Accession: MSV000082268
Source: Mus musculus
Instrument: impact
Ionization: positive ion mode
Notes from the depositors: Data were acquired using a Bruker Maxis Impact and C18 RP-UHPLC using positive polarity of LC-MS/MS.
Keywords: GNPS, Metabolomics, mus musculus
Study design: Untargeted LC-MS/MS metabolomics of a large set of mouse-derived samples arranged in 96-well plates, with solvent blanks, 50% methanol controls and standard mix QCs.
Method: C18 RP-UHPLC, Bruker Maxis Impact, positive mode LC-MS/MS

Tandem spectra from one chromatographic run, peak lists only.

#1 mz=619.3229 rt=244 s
120.0788 (69), 141.0998 (8), 169.0941 (15), 199.1039 (10), 204.1307 (15), 217.1298 (32), 219.1455 (100), 220.1485 (15), 227.0984 (35), 245.1242 (19), 247.1394 (58), 248.1426 (10), 318.1744 (9), 326.1653 (32), 331.9479 (11), 338.6802 (7), 351.1967 (27), 351.9537 (8), 374.1649 (8), 393.9636 (20), 413.9697 (14), 415.9652 (16), 445.2356 (7), 450.2628 (10), 455.9792 (20), 460.7398 (16), 461.2408 (11), 471.2145 (7), 473.2314 (11), 475.9853 (22), 477.9800 (42), 496.2578 (12), 496.7589 (7), 539.9959 (98), 540.9980 (8), 558.0059 (36)

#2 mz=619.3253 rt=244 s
120.0792 (76), 121.0825 (6), 141.0999 (8), 169.0947 (13), 199.1045 (10), 204.1326 (15), 217.1304 (29), 219.1460 (88), 220.1484 (13), 227.0993 (40), 245.1246 (17), 247.1406 (45), 248.1432 (9), 289.9375 (8), 318.1762 (6), 326.1668 (28), 327.1688 (6), 331.9487 (10), 351.1979 (23), 351.9533 (7), 374.1672 (9), 393.9648 (22), 413.9721 (13), 415.9670 (12), 445.2399 (6), 450.2644 (9), 455.9812 (20), 460.7405 (12), 471.2173 (7), 473.2339 (9), 475.9866 (24), 477.9819 (36), 496.2578 (9), 539.9981 (100), 541.0007 (7), 558.0083 (36)

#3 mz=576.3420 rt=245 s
70.0662 (20), 86.0955 (57), 110.0689 (17), 120.0797 (24), 127.0853 (13), 129.1013 (28), 130.0637 (22), 136.0742 (26), 155.0792 (35), 159.0881 (58), 166.0848 (21), 169.0953 (35), 183.1453 (35), 211.1391 (14), 231.1667 (42), 233.1252 (17), 261.1199 (17), 268.1611 (16), 331.1874 (20), 342.1971 (37), 342.6975 (21), 348.1525 (18), 356.1938 (30), 390.7244 (41), 391.2246 (20), 404.7204 (100), 405.2233 (51), 405.7253 (14), 410.2463 (20), 447.2661 (32), 447.7654 (13), 461.2622 (19), 462.2586 (13), 506.2230 (18), 564.3161 (15), 573.2509 (20)

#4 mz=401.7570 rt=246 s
70.0651 (17), 86.0945 (11), 110.0698 (74), 111.0714 (7), 132.0990 (5), 138.0629 (7), 166.0595 (13), 178.1318 (28), 179.1340 (5), 183.1462 (21), 190.1333 (2), 206.1292 (5), 211.1401 (18), 223.1523 (85), 224.1561 (15), 229.1505 (12), 233.1355 (3), 234.1178 (11), 235.1191 (4), 251.1464 (100), 252.1495 (19), 253.1519 (4), 261.1309 (3), 279.1386 (4), 287.1869 (3), 308.1895 (3), 330.1855 (5), 348.1931 (6), 364.2313 (6), 365.2315 (3), 376.1957 (8)

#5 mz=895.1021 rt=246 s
120.0793 (25), 159.1112 (15), 187.1050 (15), 212.1372 (14), 226.1154 (16), 231.1656 (15), 278.1462 (10), 295.1351 (21), 295.1713 (10), 296.1525 (14), 313.1458 (12), 323.1662 (45), 339.1985 (15), 382.2015 (11), 392.1865 (65), 393.1895 (15), 395.2223 (22), 410.1975 (41), 411.1981 (10), 491.2527 (31), 509.2639 (11), 526.2628 (21), 543.3028 (17), 580.7479 (16), 640.3554 (100), 641.3581 (35), 673.3248 (16), 685.8118 (16), 686.3158 (15), 784.4166 (10), 798.3228 (11), 818.3834 (9), 874.4123 (12), 882.9207 (16), 883.4235 (17), 883.9210 (12)

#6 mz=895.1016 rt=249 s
101.0705 (15), 120.0790 (16), 159.1099 (15), 187.1049 (14), 212.1355 (16), 226.1154 (16), 231.1671 (11), 295.1364 (17), 296.1550 (17), 313.1450 (13), 315.1404 (33), 323.1672 (48), 355.2290 (46), 392.1866 (61), 393.1867 (13), 395.2227 (23), 410.1974 (40), 414.2074 (12), 426.1732 (11), 443.1985 (15), 491.2539 (28), 526.2620 (24), 541.3051 (16), 543.3040 (14), 545.3006 (15), 580.7451 (14), 640.3567 (100), 641.3600 (33), 669.3605 (25), 673.3309 (16), 685.8143 (20), 686.3143 (14), 768.4269 (29), 798.3208 (13), 882.9189 (17), 883.4241 (18)

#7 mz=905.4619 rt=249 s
171.1102 (4), 199.1047 (7), 217.1300 (16), 227.0993 (36), 228.1021 (5), 229.1123 (3), 245.1250 (17), 246.1260 (3), 265.1506 (8), 268.1628 (15), 298.1724 (4), 316.1593 (3), 326.1662 (46), 327.1695 (8), 387.2338 (6), 415.2275 (7), 471.2171 (15), 472.2188 (4), 473.2320 (7), 491.2430 (100), 492.2454 (29), 493.2470 (4), 542.2891 (5), 570.2847 (15), 571.2866 (5), 638.3098 (7), 639.3156 (3), 641.3180 (6), 735.3594 (65), 736.3630 (31), 737.3640 (6), 740.3864 (12), 741.3895 (6), 806.3948 (4), 807.4012 (3), 905.4623 (32)

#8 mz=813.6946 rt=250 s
70.0661 (3), 86.0970 (5), 120.0792 (15), 136.0740 (9), 166.0833 (5), 173.1263 (4), 199.1048 (20), 215.1375 (3), 226.1155 (3), 227.0990 (80), 228.1019 (9), 243.1312 (6), 245.1821 (5), 279.1660 (18), 280.1699 (3), 283.1399 (16), 284.1397 (3), 311.1342 (11), 312.1878 (3), 340.1819 (50), 341.1860 (7), 390.1589 (4), 408.1981 (3), 487.2493 (8), 503.2419 (3), 505.2583 (100), 506.2614 (27), 507.2630 (3), 537.2277 (7), 538.2305 (3), 622.3128 (5), 650.3087 (11), 651.3109 (4), 668.3193 (3), 781.9603 (4), 782.4538 (3)

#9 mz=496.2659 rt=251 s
120.0797 (6), 126.0203 (100), 130.0481 (15), 135.1154 (7), 145.0990 (9), 147.0745 (14), 147.1144 (9), 157.0986 (10), 159.1150 (16), 161.1301 (7), 169.1320 (15), 173.1286 (9), 175.1096 (11), 177.1248 (8), 189.1246 (6), 195.1107 (6), 197.1265 (31), 199.1450 (8), 208.0608 (14), 211.1450 (8), 213.1592 (7), 225.1603 (6), 296.1932 (18), 307.2374 (9), 317.2225 (11), 325.2474 (7), 335.2325 (42), 336.2360 (13), 342.1755 (9), 353.2427 (28), 354.2457 (10), 371.2533 (9), 395.2599 (13), 460.2456 (21), 461.2490 (8), 478.2544 (9)

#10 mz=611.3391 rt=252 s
70.0666 (11), 84.0438 (5), 86.0964 (7), 101.0683 (8), 120.0782 (10), 126.0528 (5), 147.0751 (5), 169.1297 (18), 181.0951 (6), 195.1104 (7), 197.1257 (33), 198.1270 (6), 209.0908 (5), 217.1303 (8), 245.1100 (100), 246.1121 (14), 294.1784 (5), 295.1818 (7), 296.1923 (34), 297.1992 (7), 298.1732 (5), 342.1743 (20), 355.1544 (8), 367.2646 (6), 392.1838 (4), 393.2422 (5), 395.2624 (16), 427.2622 (11), 455.2585 (19), 456.2657 (5), 472.2907 (7), 492.3094 (10), 555.3243 (8), 576.2733 (5), 583.3179 (18), 584.3221 (9)

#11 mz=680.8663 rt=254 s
70.0654 (5), 110.0698 (9), 171.0734 (5), 183.1473 (5), 189.0843 (10), 217.0779 (17), 218.0817 (2), 223.1522 (4), 229.1509 (100), 230.1544 (13), 244.0892 (2), 251.1462 (6), 316.1453 (5), 343.1548 (3), 365.1897 (4), 405.1878 (2), 445.1873 (4), 461.2808 (4), 478.2702 (3), 494.2267 (5), 559.2274 (6), 593.2944 (3), 607.3107 (4), 644.3146 (3), 672.3081 (6)

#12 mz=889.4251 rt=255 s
120.0786 (20), 159.1095 (23), 187.1054 (13), 212.1358 (22), 226.1140 (23), 278.1460 (19), 295.1365 (28), 295.1733 (17), 296.1550 (22), 313.1442 (18), 323.1664 (68), 367.2267 (13), 377.2112 (15), 392.1868 (100), 393.1891 (22), 394.2005 (15), 395.2224 (31), 410.1964 (56), 411.1975 (14), 491.2535 (36), 509.2633 (16), 526.2618 (40), 543.3050 (19), 572.2327 (37), 572.7329 (16), 640.3560 (92), 641.3605 (35), 653.2419 (14), 673.3277 (27), 677.2996 (31), 677.8007 (31), 781.2959 (26), 824.8735 (16), 874.4106 (33), 874.9105 (30), 875.4075 (15)

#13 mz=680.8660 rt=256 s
70.0655 (5), 110.0698 (9), 171.0733 (6), 183.1464 (4), 189.0840 (9), 211.1405 (2), 217.0786 (18), 218.0812 (2), 223.1509 (4), 229.1510 (100), 230.1546 (13), 251.1470 (7), 316.1461 (6), 343.1559 (3), 365.1891 (4), 405.1852 (2), 445.1850 (3), 461.2790 (4), 461.7284 (2), 478.2686 (3), 494.2274 (5), 559.2275 (6), 593.2931 (3), 607.3091 (5), 644.3160 (2), 655.2810 (2), 672.3088 (5)

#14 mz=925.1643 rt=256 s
86.0962 (14), 101.0699 (17), 130.0635 (24), 136.0734 (17), 159.0892 (100), 183.1460 (20), 204.1097 (16), 211.1408 (41), 231.1669 (37), 233.1247 (21), 261.1185 (27), 287.1459 (11), 298.1136 (26), 315.1405 (61), 341.2135 (16), 359.2229 (16), 374.2015 (27), 414.2076 (14), 424.1797 (17), 443.1960 (15), 545.2988 (14), 625.6609 (13), 663.0204 (13), 663.3544 (19), 743.3994 (20), 743.7342 (24), 744.0691 (17), 848.1105 (25), 848.4430 (35), 848.7797 (31), 849.1121 (19), 881.1312 (24), 881.4657 (37), 881.7988 (29), 882.1348 (16), 925.1649 (57)

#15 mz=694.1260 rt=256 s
84.0436 (9), 86.0953 (22), 101.0697 (15), 129.1004 (27), 130.0627 (31), 132.1003 (8), 136.0731 (21), 159.0889 (100), 160.0907 (11), 170.0567 (6), 183.1467 (15), 187.0835 (7), 200.1384 (6), 204.1098 (7), 211.1401 (22), 229.1506 (11), 231.1659 (14), 233.1255 (42), 234.1275 (8), 242.1460 (8), 261.1185 (32), 262.1239 (5), 298.1165 (19), 315.1395 (11), 327.1264 (6), 374.1950 (6), 424.1804 (17), 439.7357 (7), 495.2131 (9), 623.3079 (7), 625.3256 (12), 625.6599 (11), 663.0209 (6), 663.3482 (9), 663.6860 (7), 691.8541 (7)

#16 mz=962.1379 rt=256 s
86.0967 (16), 173.1265 (16), 201.1191 (23), 219.1311 (51), 295.1340 (22), 300.1881 (14), 323.1658 (62), 332.2118 (21), 382.2008 (16), 392.1864 (100), 393.1884 (24), 395.2232 (23), 410.1978 (58), 481.2703 (17), 491.2534 (52), 492.2498 (16), 509.2624 (31), 526.2620 (22), 580.7467 (22), 622.3455 (21), 673.3270 (19), 685.8136 (29), 686.3181 (27), 798.3242 (15), 818.7165 (16), 840.4679 (52), 841.4716 (23), 845.0671 (16), 845.4016 (24), 845.7319 (21), 846.0644 (15), 882.9216 (23), 883.4261 (22), 948.4396 (36), 948.9377 (46), 949.4386 (25)

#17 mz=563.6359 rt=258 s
70.0662 (8), 84.0445 (22), 86.0953 (34), 101.0700 (22), 106.0482 (13), 110.0698 (23), 129.0638 (9), 129.0992 (9), 136.0729 (46), 171.0727 (33), 183.1462 (27), 185.1625 (9), 189.0836 (35), 199.0695 (9), 211.1419 (28), 216.0931 (45), 217.0790 (100), 218.0796 (10), 223.1514 (10), 233.1270 (9), 234.1028 (17), 242.1454 (8), 244.0893 (9), 251.1486 (17), 343.1521 (11), 364.2292 (11), 405.1835 (10), 445.1923 (10), 453.7125 (9), 461.7256 (15), 479.7382 (9), 494.2257 (11), 510.2518 (10), 510.7564 (8), 552.7983 (14), 559.2287 (10)

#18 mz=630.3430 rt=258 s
70.0662 (8), 86.0938 (4), 110.0692 (10), 129.1027 (3), 136.0731 (4), 142.0827 (6), 169.1342 (3), 183.1438 (4), 187.1040 (37), 188.1060 (4), 215.0999 (12), 223.1535 (6), 226.0789 (3), 229.1512 (100), 230.1546 (14), 244.0872 (5), 251.1470 (10), 331.1753 (3), 344.1374 (5), 347.1731 (2), 365.1891 (4), 366.1899 (3), 376.1915 (2), 458.1774 (11), 461.2676 (3), 478.2634 (3), 484.2346 (3), 494.2266 (8), 536.2179 (3), 543.2727 (4), 554.2404 (6), 565.3009 (2), 571.2644 (11), 572.2590 (3), 573.2747 (3), 607.3091 (5)

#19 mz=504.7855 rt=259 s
84.0444 (5), 86.0957 (55), 101.0692 (8), 110.0733 (4), 119.0477 (11), 120.0791 (100), 121.0815 (6), 129.1004 (4), 132.1021 (9), 136.0741 (98), 137.0769 (5), 183.1475 (37), 184.1454 (4), 199.1786 (8), 211.1416 (28), 228.1663 (11), 233.1611 (81), 234.1642 (12), 235.1411 (6), 242.1481 (5), 245.1832 (28), 246.1863 (4), 247.1037 (9), 249.1564 (25), 250.1636 (5), 261.1553 (47), 262.1588 (7), 264.1331 (9), 277.1532 (11), 292.1281 (5), 339.1998 (37), 340.2030 (9), 374.2077 (6), 474.2632 (5), 502.2583 (12), 503.2627 (5)

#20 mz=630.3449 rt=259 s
70.0643 (13), 86.0969 (8), 110.0696 (12), 115.0851 (3), 120.0784 (6), 127.0914 (3), 129.0991 (5), 136.0765 (5), 169.1298 (8), 183.1461 (8), 187.1055 (38), 188.1069 (3), 197.1243 (10), 215.0982 (12), 226.1154 (3), 229.1515 (100), 230.1551 (17), 244.0886 (6), 251.1428 (4), 296.1945 (6), 344.1422 (10), 365.1997 (3), 371.1459 (3), 458.1832 (15), 466.2379 (3), 494.2303 (9), 534.1904 (5), 536.2255 (9), 537.2310 (4), 538.2397 (8), 543.2723 (4), 552.2209 (4), 554.2351 (10), 571.2584 (14), 572.2673 (3), 607.3170 (4)

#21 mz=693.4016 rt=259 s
86.0964 (12), 110.0701 (14), 120.0794 (99), 121.0823 (13), 130.0483 (23), 147.0750 (69), 183.1470 (15), 187.1425 (16), 211.1410 (12), 217.1320 (22), 227.1005 (23), 243.1682 (11), 245.1222 (19), 251.1503 (11), 260.1577 (33), 267.1446 (99), 268.1472 (20), 295.1414 (100), 296.1428 (24), 326.1648 (17), 343.1566 (16), 351.1993 (15), 374.1662 (9), 394.2071 (33), 395.2103 (12), 460.7442 (10), 465.2423 (11), 470.2938 (16), 471.2198 (14), 507.2857 (11), 565.3004 (18), 593.2979 (36), 594.2965 (9), 676.3585 (46), 677.3602 (18), 678.3682 (10)

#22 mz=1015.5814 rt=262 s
337.2484 (15), 338.2512 (4), 462.2616 (100), 463.2654 (30), 464.2665 (11), 465.2691 (2), 480.2718 (42), 481.2754 (12), 482.2708 (4), 498.2820 (21), 499.2851 (6), 516.2917 (8), 517.2972 (2)

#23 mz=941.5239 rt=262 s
136.0741 (38), 169.1315 (12), 181.0950 (23), 183.1471 (7), 197.1263 (12), 211.1416 (13), 231.1676 (14), 258.1053 (10), 264.1313 (7), 275.0990 (12), 292.1256 (69), 293.1286 (11), 310.2090 (8), 324.2238 (8), 421.1667 (57), 422.1696 (13), 441.3016 (24), 615.8633 (12), 616.3648 (9), 617.2854 (14), 672.4044 (7), 730.3675 (19), 730.9427 (19), 731.3707 (8), 731.4438 (16), 731.9456 (7), 769.4008 (7), 787.3880 (8), 795.9638 (7), 825.9419 (17), 826.4430 (16), 826.9448 (8), 882.4843 (14), 882.9852 (14), 883.4868 (9), 941.5241 (100)

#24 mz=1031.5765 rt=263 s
337.2485 (12), 338.2519 (3), 462.2613 (100), 463.2645 (29), 464.2628 (8), 480.2715 (50), 481.2751 (14), 482.2732 (4), 498.2820 (32), 499.2846 (10), 500.2842 (3), 516.2922 (12), 517.2951 (3), 1031.5752 (7)

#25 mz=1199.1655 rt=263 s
136.0741 (5), 181.0951 (3), 211.1416 (2), 231.1671 (4), 292.1254 (16), 293.1284 (2), 324.2249 (2), 421.1666 (19), 422.1699 (4), 441.3008 (11), 442.3039 (3), 615.8630 (3), 617.2850 (5), 730.3666 (8), 730.9428 (8), 731.3699 (4), 731.4451 (6), 731.9436 (3), 787.3881 (3), 795.4621 (4), 795.9650 (4), 825.9422 (9), 826.4437 (8), 826.9443 (3), 882.4833 (9), 882.9850 (9), 883.4850 (4), 941.0212 (100), 941.5233 (99), 942.0244 (55), 942.5265 (25), 943.0281 (9), 943.5287 (2), 1094.6561 (2), 1151.6777 (5), 1152.6786 (3)

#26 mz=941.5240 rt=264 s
136.0740 (50), 169.1314 (17), 181.0951 (32), 183.1469 (9), 197.1261 (16), 211.1416 (17), 231.1676 (20), 258.1051 (13), 264.1315 (9), 275.0995 (16), 292.1257 (89), 293.1284 (15), 310.2091 (11), 324.2245 (10), 404.1404 (8), 421.1670 (73), 422.1707 (16), 441.3020 (29), 559.3237 (10), 615.8630 (14), 616.3651 (10), 617.2849 (16), 672.4039 (9), 730.3676 (21), 730.9430 (21), 731.3715 (10), 731.4448 (19), 731.9465 (9), 787.3898 (9), 825.9438 (19), 826.4446 (18), 826.9462 (9), 882.4833 (15), 882.9860 (14), 883.4853 (9), 941.5245 (100)

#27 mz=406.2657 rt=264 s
86.0965 (15), 120.0797 (100), 121.0828 (8), 146.1154 (22), 233.1614 (21), 234.1666 (5), 259.1997 (5), 261.1589 (2)

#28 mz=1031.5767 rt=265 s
337.2490 (11), 338.2523 (3), 462.2618 (100), 463.2653 (29), 464.2628 (8), 480.2720 (48), 481.2753 (15), 482.2733 (4), 498.2825 (33), 499.2860 (10), 500.2846 (3), 516.2930 (12), 517.2963 (4), 1031.5775 (7)

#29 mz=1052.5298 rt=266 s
120.0793 (6), 217.1307 (11), 219.1461 (4), 227.0996 (23), 245.1251 (12), 247.1406 (8), 265.1511 (6), 316.1616 (9), 318.1768 (10), 326.1668 (31), 327.1698 (6), 415.2287 (9), 471.2175 (16), 472.2208 (4), 473.2319 (8), 491.2436 (100), 492.2469 (27), 493.2491 (5), 534.3004 (10), 542.2842 (4), 562.2947 (18), 563.2973 (6), 570.2846 (19), 571.2873 (6), 638.3097 (7), 641.3209 (6), 735.3609 (93), 736.3643 (42), 737.3672 (10), 788.3864 (9), 789.3895 (4), 806.3970 (27), 807.4001 (13), 887.4538 (17), 888.4566 (10), 1052.5300 (82)

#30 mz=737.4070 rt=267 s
70.0656 (8), 110.0701 (10), 171.0735 (6), 183.1464 (60), 184.1499 (8), 189.0842 (13), 211.1409 (57), 212.1437 (7), 217.0784 (35), 245.1823 (18), 251.1468 (9), 316.1459 (13), 342.2338 (100), 343.2368 (22), 365.1874 (6), 445.1863 (7), 461.2796 (8), 461.7275 (12), 462.2292 (7), 494.2278 (6), 510.2535 (9), 510.7546 (5), 552.3670 (6), 552.7969 (6), 559.2275 (9), 566.7943 (12), 567.2962 (8), 607.3108 (9), 615.3206 (24), 615.8220 (17), 616.3228 (7), 671.8605 (7), 672.3096 (11), 672.3588 (6), 706.3766 (7), 737.4063 (6)

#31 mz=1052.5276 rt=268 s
120.0789 (6), 217.1302 (12), 219.1458 (4), 227.0992 (26), 245.1246 (14), 247.1402 (9), 265.1506 (7), 296.1557 (4), 316.1615 (9), 318.1759 (11), 326.1663 (35), 327.1685 (6), 415.2283 (10), 471.2170 (17), 472.2194 (5), 473.2314 (8), 491.2426 (100), 492.2455 (26), 493.2480 (5), 534.2995 (10), 542.2554 (4), 562.2929 (17), 563.2965 (6), 570.2834 (18), 571.2870 (6), 638.3076 (6), 641.3189 (5), 735.3591 (81), 736.3628 (36), 737.3646 (8), 788.3831 (8), 806.3948 (23), 807.3987 (11), 887.4525 (14), 888.4545 (8), 1052.5270 (56)

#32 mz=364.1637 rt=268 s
72.0821 (3), 103.0529 (15), 120.0792 (100), 121.0821 (9), 171.0753 (4), 204.0879 (4), 213.0946 (3), 221.0884 (7), 222.0951 (4), 227.0908 (2), 235.0889 (3), 253.1195 (2), 255.1056 (3), 262.1190 (3), 264.1162 (2), 271.1238 (2), 275.1255 (4), 277.1095 (2), 283.0712 (2), 284.1305 (3), 285.1222 (6), 303.1382 (4), 317.1326 (5), 326.1400 (32), 327.1407 (3), 335.1523 (3), 340.1405 (4), 341.1447 (2), 344.1267 (2), 349.1389 (2)

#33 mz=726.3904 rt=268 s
86.0962 (8), 120.0790 (8), 150.0563 (20), 169.1307 (31), 197.1255 (54), 198.1279 (8), 199.1053 (39), 227.0987 (100), 228.1025 (13), 242.1464 (10), 245.1243 (11), 249.1234 (26), 295.1837 (16), 296.1923 (79), 297.1953 (14), 298.1720 (8), 326.1654 (48), 327.1700 (9), 342.1762 (30), 358.2068 (7), 367.2650 (10), 393.2431 (9), 395.2592 (36), 396.2628 (10), 425.2588 (11), 427.2633 (13), 455.2587 (33), 456.2608 (9), 472.2851 (11), 475.2144 (62), 476.2175 (18), 486.2651 (9), 492.3102 (16), 555.3209 (13), 583.3150 (62), 584.3174 (22)

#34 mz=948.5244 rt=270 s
116.0680 (10), 136.0733 (53), 169.1307 (25), 181.0941 (24), 183.1458 (11), 197.1257 (29), 211.1407 (23), 231.1661 (26), 275.0993 (13), 279.1293 (52), 292.1248 (100), 293.1267 (15), 307.1246 (61), 310.2088 (17), 324.2235 (13), 326.1648 (9), 435.1799 (50), 436.1686 (37), 437.1715 (10), 441.3007 (32), 559.3167 (12), 615.8644 (19), 616.3601 (17), 632.2838 (13), 672.4057 (14), 730.9398 (27), 731.4457 (23), 731.9435 (13), 744.3810 (12), 745.3686 (16), 832.9474 (10), 833.4431 (18), 833.9472 (11), 889.9855 (13), 890.4839 (10), 948.5230 (92)

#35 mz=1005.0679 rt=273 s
110.0683 (6), 120.0779 (14), 129.1006 (7), 136.0728 (9), 181.0943 (6), 198.1188 (6), 212.1373 (7), 226.1159 (10), 227.1713 (9), 245.1204 (7), 278.1432 (6), 292.1263 (7), 295.1689 (6), 296.1551 (10), 313.1443 (6), 323.1646 (12), 342.2290 (6), 395.2185 (10), 410.1976 (10), 421.1682 (10), 430.2256 (11), 498.2815 (7), 505.1965 (26), 506.2043 (10), 521.1602 (100), 522.1662 (24), 527.2734 (59), 528.2761 (18), 539.1683 (16), 647.3294 (10), 648.3296 (6), 673.3217 (6), 674.3365 (10), 809.3672 (6), 922.4545 (8), 1005.0776 (14)

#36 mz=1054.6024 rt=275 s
136.0736 (19), 181.0946 (7), 199.1776 (16), 211.1411 (8), 227.1722 (29), 231.1664 (8), 258.1046 (14), 292.1247 (31), 324.2236 (7), 390.2329 (15), 405.2070 (8), 407.2591 (9), 421.1659 (29), 422.1692 (7), 441.3004 (26), 442.3040 (6), 518.2897 (21), 519.2888 (7), 534.2480 (15), 619.3353 (12), 647.3298 (53), 648.3326 (19), 730.9399 (8), 731.4431 (6), 843.4479 (11), 939.0227 (11), 939.5228 (12), 940.0240 (8), 941.0203 (6), 941.5201 (6), 956.5285 (13), 957.5317 (7), 995.5626 (9), 996.0657 (11), 996.5644 (7), 1054.6028 (100)

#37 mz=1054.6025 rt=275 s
136.0736 (21), 181.0947 (7), 199.1775 (16), 211.1411 (10), 227.1719 (31), 231.1666 (9), 258.1046 (15), 292.1247 (35), 324.2229 (7), 390.2330 (17), 405.2080 (10), 407.2593 (10), 421.1657 (32), 422.1682 (7), 441.3005 (28), 442.3037 (7), 518.2898 (23), 519.2907 (8), 534.2477 (17), 619.3349 (13), 647.3302 (62), 648.3322 (21), 730.9415 (9), 731.4429 (8), 843.4466 (12), 939.0226 (12), 939.5223 (13), 940.0246 (7), 941.0198 (7), 941.5201 (6), 956.5302 (14), 957.5331 (7), 995.5622 (9), 996.0660 (11), 996.5675 (7), 1054.6031 (100)

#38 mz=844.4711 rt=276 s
110.0703 (5), 183.1464 (32), 187.1412 (90), 188.1441 (10), 211.1408 (40), 212.1439 (5), 215.1358 (43), 216.1386 (6), 217.0783 (5), 245.1820 (12), 251.1468 (6), 316.1462 (4), 316.1812 (10), 342.2334 (100), 343.2364 (21), 413.1963 (5), 431.2068 (16), 455.3151 (5), 461.2804 (5), 494.2290 (6), 502.2788 (5), 512.2610 (5), 530.2742 (8), 552.3671 (11), 607.3094 (7), 673.8579 (7), 674.3597 (5), 722.3826 (7), 722.8835 (6), 778.9249 (7), 779.4254 (7), 802.5051 (5), 809.3643 (6), 835.4660 (5), 835.9655 (6), 844.4712 (20)

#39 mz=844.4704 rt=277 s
70.0655 (4), 86.0957 (4), 110.0697 (5), 183.1462 (37), 184.1491 (4), 187.1411 (100), 188.1437 (12), 211.1407 (41), 212.1432 (6), 215.1354 (45), 216.1381 (5), 217.0780 (5), 245.1816 (12), 251.1463 (6), 316.1468 (5), 316.1817 (11), 342.2336 (90), 343.2364 (19), 365.1886 (5), 413.1968 (5), 431.2070 (15), 461.2794 (5), 494.2299 (6), 502.2781 (6), 512.2606 (5), 530.2730 (7), 552.3663 (9), 607.3096 (7), 673.8566 (5), 674.3591 (5), 722.3840 (6), 722.8844 (4), 778.9249 (5), 779.4267 (4), 809.3651 (6), 844.4704 (14)

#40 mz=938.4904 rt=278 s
120.0811 (20), 136.0745 (33), 183.1452 (23), 188.0668 (32), 205.0947 (48), 211.1417 (46), 217.1304 (25), 227.0975 (25), 235.1418 (20), 242.1473 (31), 292.1244 (100), 293.1292 (30), 324.2273 (21), 340.1579 (23), 344.1741 (32), 402.1722 (29), 420.1802 (61), 452.2812 (37), 455.2475 (23), 539.3089 (21), 566.7954 (19), 583.3110 (21), 615.3201 (29), 615.8204 (23), 657.8522 (19), 671.8613 (29), 672.3613 (21), 728.4012 (27), 743.3936 (57), 744.3967 (24), 792.4275 (27), 809.3716 (34), 836.4376 (23), 922.4421 (52), 923.4501 (36), 938.4948 (48)
